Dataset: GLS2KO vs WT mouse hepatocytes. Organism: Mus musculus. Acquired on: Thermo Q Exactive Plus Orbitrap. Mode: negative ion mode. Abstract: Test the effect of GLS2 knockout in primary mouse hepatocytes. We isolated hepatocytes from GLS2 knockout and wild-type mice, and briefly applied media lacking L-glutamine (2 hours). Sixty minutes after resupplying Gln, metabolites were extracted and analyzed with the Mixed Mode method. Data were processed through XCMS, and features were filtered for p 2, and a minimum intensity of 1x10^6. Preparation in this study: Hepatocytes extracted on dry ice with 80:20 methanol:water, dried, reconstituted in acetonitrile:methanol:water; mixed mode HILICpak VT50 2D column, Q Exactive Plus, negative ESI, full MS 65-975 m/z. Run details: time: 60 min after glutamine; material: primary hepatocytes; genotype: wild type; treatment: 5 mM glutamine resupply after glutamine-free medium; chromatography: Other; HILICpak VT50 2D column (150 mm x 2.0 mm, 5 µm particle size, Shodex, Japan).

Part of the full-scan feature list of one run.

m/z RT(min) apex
127.0518 15.26 3.5e5
75.0088 15.28 4.6e6
100.9461 15.28 2.2e6
174.0772 15.28 1.1e6
85.0044 15.28 4.6e5
103.0401 15.29 8.1e5
127.0510 15.44 5.4e5
127.0510 15.54 5.8e5
126.7587 15.54 5.7e5
127.0511 15.74 7.1e5
126.7586 15.81 4.3e5
126.7588 15.93 4.1e5
126.7588 15.99 6.9e5
127.0511 16.00 6.1e5
126.7589 16.08 4.6e5
127.0517 16.11 3.7e5
127.0510 16.45 5.2e5
126.7587 16.52 4.5e5
75.0088 16.76 4.4e6
112.9857 16.76 3.6e6
127.0510 16.91 4.2e5
126.7589 17.01 4.9e5
127.0509 17.01 4.3e5
236.0154 17.06 3.6e5
75.0088 17.10 3.7e6
100.9461 17.11 4.4e6
102.0561 17.11 2.7e6
295.9404 17.11 8.6e5
98.0248 17.11 3.7e5
327.9069 17.14 1.1e6
168.0279 17.14 7.9e5
159.0107 17.14 4.2e5
214.0334 17.16 8.7e5
127.0520 17.24 3.8e5
343.9772 17.28 7.6e5
359.0454 17.28 5.1e5
372.9366 17.28 5.0e5
146.2264 17.29 1.2e6
126.7595 17.29 6.0e5
145.8665 17.29 4.3e5
126.7587 17.33 1.7e6
98.8483 17.33 3.4e5
159.0106 17.36 3.9e5
126.7598 17.39 5.3e5
145.8667 17.39 4.2e5
126.7600 17.40 3.8e5
126.9050 17.44 2.1e8
146.0459 17.44 1.9e8
98.9491 17.44 3.8e7
100.9461 17.44 1.3e7
315.0812 17.44 6.5e6
160.0251 17.44 4.9e5
190.8848 17.44 4.3e5
128.0353 17.46 1.6e7
102.0561 17.46 1.5e7
371.9333 17.46 9.0e6
337.0633 17.46 1.7e6
147.0430 17.46 5.9e5
270.8122 17.46 5.1e5
127.0521 17.47 5.7e5
146.2274 17.47 4.5e5
85.0044 17.53 3.7e5
127.0510 17.54 8.1e5
127.0515 17.64 6.8e5
168.0279 17.65 6.4e5
98.0248 17.69 5.4e6
327.9069 17.69 1.2e6
126.7590 17.72 7.1e5
126.7588 17.84 5.9e5
127.0513 17.90 4.1e5
127.0511 17.99 4.9e5
85.0044 18.02 4.3e5
126.7586 18.03 4.5e5
126.7589 18.10 4.9e5
127.0510 18.32 4.7e5
132.0302 18.34 1.1e7
281.9246 18.34 1.1e6
88.0404 18.34 9.6e5
287.0499 18.34 9.0e5
133.0335 18.34 4.9e5
200.0178 18.34 3.6e5
221.9997 18.34 3.4e5
75.0088 18.37 4.1e6
127.0513 18.37 3.8e5
127.0508 18.41 4.1e5
126.7589 18.42 5.1e5
127.0512 18.63 6.9e5
127.0510 18.77 5.2e5
292.7734 18.80 3.9e5
112.9857 18.86 3.3e6
276.7994 18.87 7.0e6
126.7588 18.90 5.5e5
126.7593 18.92 3.8e5
126.7589 19.05 5.2e5
127.0512 19.08 4.0e5
126.7591 19.14 3.7e5
127.0510 19.20 4.1e5
126.7587 19.21 3.8e5
194.8926 19.24 6.0e5
127.0510 19.41 3.8e5
